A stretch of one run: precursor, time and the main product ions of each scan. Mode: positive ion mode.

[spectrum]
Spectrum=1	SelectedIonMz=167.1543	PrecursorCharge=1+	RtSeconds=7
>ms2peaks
84.9597 = 100
102.9703 = 18
143.9971 = 5
167.1543 = 24

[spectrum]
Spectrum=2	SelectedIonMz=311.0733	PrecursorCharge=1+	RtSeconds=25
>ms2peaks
63.0082 = 2
69.0338 = 3
69.9124 = 2
70.0654 = 6
71.0494 = 2
80.8905 = 2
81.0337 = 5
83.0491 = 3
84.0808 = 5
85.0284 = 7
86.0965 = 4
87.0442 = 6
95.0493 = 2
101.0598 = 6
111.0438 = 3
120.0810 = 3
127.0394 = 2
129.0551 = 3
131.0701 = 3
136.0762 = 3
147.0653 = 5
150.1435 = 2
176.0664 = 3
185.0420 = 5
213.1236 = 3
257.9953 = 3
275.0922 = 3
293.1562 = 2
294.1331 = 6
295.0786 = 6
311.0735 = 100

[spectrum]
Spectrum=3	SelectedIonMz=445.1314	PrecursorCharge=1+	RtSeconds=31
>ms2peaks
70.0653 = 9
72.0963 = 7
97.8620 = 7
118.0923 = 6
120.0809 = 10
272.1713 = 8
313.8137 = 8
315.3599 = 8
320.7741 = 7
445.1314 = 100

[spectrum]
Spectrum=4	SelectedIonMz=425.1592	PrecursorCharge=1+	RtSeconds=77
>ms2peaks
90.9766 = 6
182.0563 = 30
183.0599 = 7
192.0770 = 6
210.0873 = 100
211.0910 = 21
212.0927 = 5
220.9346 = 4
288.9221 = 4
425.1586 = 27

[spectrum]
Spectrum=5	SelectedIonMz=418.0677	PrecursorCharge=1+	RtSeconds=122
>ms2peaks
256.0150 = 100
257.0190 = 10
258.0120 = 42

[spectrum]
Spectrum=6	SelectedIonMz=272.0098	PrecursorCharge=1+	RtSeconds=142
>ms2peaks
70.0654 = 3
84.0808 = 3
84.9597 = 7
90.9766 = 10
100.8587 = 3
191.0707 = 5
192.9112 = 8
209.1070 = 5
223.0036 = 3
223.1986 = 3
238.0301 = 4
248.9004 = 9
272.0099 = 100

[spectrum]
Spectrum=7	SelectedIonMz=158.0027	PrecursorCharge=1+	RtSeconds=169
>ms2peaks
55.9348 = 28
72.0810 = 7
72.9373 = 11
78.9971 = 17
88.9684 = 10
90.9476 = 9
90.9765 = 13
97.0076 = 41
98.0963 = 4
106.9920 = 94
107.9505 = 10
113.9638 = 38
125.0027 = 100
125.9612 = 6
128.9509 = 42
131.9745 = 15
135.9455 = 21
146.9614 = 11
153.9559 = 6

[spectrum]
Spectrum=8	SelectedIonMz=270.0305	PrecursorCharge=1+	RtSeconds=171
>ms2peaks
57.0451 = 2
139.0734 = 1
270.0306 = 100

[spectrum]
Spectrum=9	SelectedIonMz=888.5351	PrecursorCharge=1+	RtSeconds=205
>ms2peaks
59.9259 = 5
66.9228 = 5
73.0013 = 5
81.8689 = 7
94.8995 = 7
127.9440 = 5
128.0707 = 20
177.0546 = 38
178.0582 = 8
265.1544 = 24
307.1234 = 7
430.3314 = 100
431.3357 = 30
433.9561 = 6
441.2020 = 17
485.3602 = 7
613.5559 = 7
646.7906 = 7
775.5307 = 7
785.8891 = 7
846.5682 = 8

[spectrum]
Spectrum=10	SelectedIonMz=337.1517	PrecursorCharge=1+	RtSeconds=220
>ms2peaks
85.0285 = 20
113.0598 = 5
296.1255 = 100
297.1289 = 18

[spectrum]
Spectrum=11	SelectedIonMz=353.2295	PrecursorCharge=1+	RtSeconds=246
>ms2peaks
72.0903 = 4
80.9481 = 9
82.9449 = 7
86.0965 = 9
90.9766 = 13
94.0481 = 4
95.0854 = 6
107.0856 = 4
121.1013 = 5
123.1171 = 5
131.0855 = 6
139.9408 = 4
145.1014 = 7
159.1167 = 5
181.0732 = 4
182.9986 = 5
199.1102 = 4
200.9015 = 4
235.1483 = 5
271.1692 = 10
285.1178 = 4
321.7135 = 5
329.7033 = 4
339.3400 = 4
353.2295 = 100

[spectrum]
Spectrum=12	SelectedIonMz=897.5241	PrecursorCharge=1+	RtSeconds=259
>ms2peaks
80.9480 = 100
82.9450 = 12
355.2639 = 9
373.2738 = 5
453.2584 = 13
489.2350 = 15
489.3181 = 7
490.2383 = 5

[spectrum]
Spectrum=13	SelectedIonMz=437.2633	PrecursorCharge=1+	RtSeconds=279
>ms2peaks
52.9183 = 5
54.0690 = 6
63.0412 = 6
67.0762 = 6
71.0858 = 6
81.0701 = 8
85.0284 = 13
86.0938 = 6
90.9766 = 10
95.0279 = 6
95.0855 = 8
99.0803 = 7
107.0853 = 7
117.8789 = 6
121.1012 = 7
133.1015 = 7
141.0652 = 6
145.1013 = 7
168.0420 = 6
204.1981 = 6
288.9226 = 7
431.3322 = 7
437.2633 = 100

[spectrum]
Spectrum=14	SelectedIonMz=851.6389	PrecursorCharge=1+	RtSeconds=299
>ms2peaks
51.0379 = 5
415.2815 = 24
416.2850 = 6
441.2788 = 5
459.3442 = 100
460.3481 = 33

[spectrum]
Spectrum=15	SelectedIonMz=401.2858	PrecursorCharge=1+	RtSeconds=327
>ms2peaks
62.9821 = 5
83.0854 = 5
85.0284 = 10
95.0855 = 11
100.0756 = 15
107.0729 = 6
109.1012 = 6
128.9536 = 17
133.0653 = 14
234.9535 = 6
401.2867 = 100

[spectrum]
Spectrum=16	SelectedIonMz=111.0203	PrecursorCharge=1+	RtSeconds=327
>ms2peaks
77.9989 = 11
87.0041 = 100
88.0042 = 68
89.0020 = 37
96.0093 = 9
97.0096 = 34
98.0073 = 11

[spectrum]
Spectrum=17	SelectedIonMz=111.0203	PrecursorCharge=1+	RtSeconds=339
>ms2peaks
72.9374 = 5
77.9989 = 15
87.0041 = 100
88.0042 = 83
89.0020 = 35
96.0093 = 9
97.0095 = 39
98.0072 = 15

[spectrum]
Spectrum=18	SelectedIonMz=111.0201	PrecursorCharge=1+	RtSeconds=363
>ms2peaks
77.9989 = 9
87.0040 = 67
88.0042 = 100
89.0019 = 44
96.0093 = 6
97.0095 = 42
98.0072 = 22

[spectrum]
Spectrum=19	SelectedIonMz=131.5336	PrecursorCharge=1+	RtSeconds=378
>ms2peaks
86.0964 = 17
87.0040 = 19
88.0042 = 100
89.0019 = 45
97.0095 = 41
98.0072 = 21
100.0139 = 5
113.9638 = 12
115.9642 = 35
117.9596 = 14

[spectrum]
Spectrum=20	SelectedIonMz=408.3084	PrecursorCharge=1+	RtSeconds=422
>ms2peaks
81.0186 = 100
89.0598 = 8
94.0263 = 37
97.0648 = 5
108.0419 = 8
122.0579 = 5
133.0862 = 5
136.0736 = 9
150.0890 = 11
164.1045 = 15
178.1203 = 15
192.1360 = 11
195.1230 = 7
206.1518 = 10
221.1750 = 16
236.1624 = 8
248.1621 = 4
250.1776 = 56
251.1817 = 9
266.1727 = 13

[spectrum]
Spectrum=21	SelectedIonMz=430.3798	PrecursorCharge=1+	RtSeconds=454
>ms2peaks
90.9766 = 6
164.0832 = 46
165.0911 = 100
166.0942 = 10
205.1225 = 11
430.3801 = 41

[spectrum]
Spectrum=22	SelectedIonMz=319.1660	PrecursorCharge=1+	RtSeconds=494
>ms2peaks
90.9766 = 3
182.8950 = 2
184.8892 = 45
252.8758 = 6
319.1665 = 100

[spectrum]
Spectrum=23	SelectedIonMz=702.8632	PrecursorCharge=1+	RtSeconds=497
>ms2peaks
90.9765 = 58
119.0140 = 6
158.9640 = 60
177.0163 = 5
183.9059 = 6
184.0734 = 6
192.9751 = 5
213.8356 = 5
226.9514 = 100
227.9549 = 8
264.1852 = 6
267.8153 = 6
294.9397 = 6
296.0470 = 6
362.9270 = 8
374.9520 = 6
436.6992 = 6
517.9188 = 6

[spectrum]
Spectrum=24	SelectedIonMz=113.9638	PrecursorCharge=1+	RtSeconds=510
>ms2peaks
55.9349 = 4
62.0242 = 6
71.0294 = 100
72.0281 = 22
72.0810 = 11
72.9374 = 35
80.0345 = 13
90.9477 = 11
91.0010 = 12
91.9995 = 9
100.0243 = 5
113.9637 = 4

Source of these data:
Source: Homo sapiens
Acquired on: Q Exactive
Method: positive mode, Q Exactive
Clinical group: schizophrenia
Material: stool
Project: Schizophrenia and aging study
Keywords: Metabolomics, Stool, LC/MS
Repository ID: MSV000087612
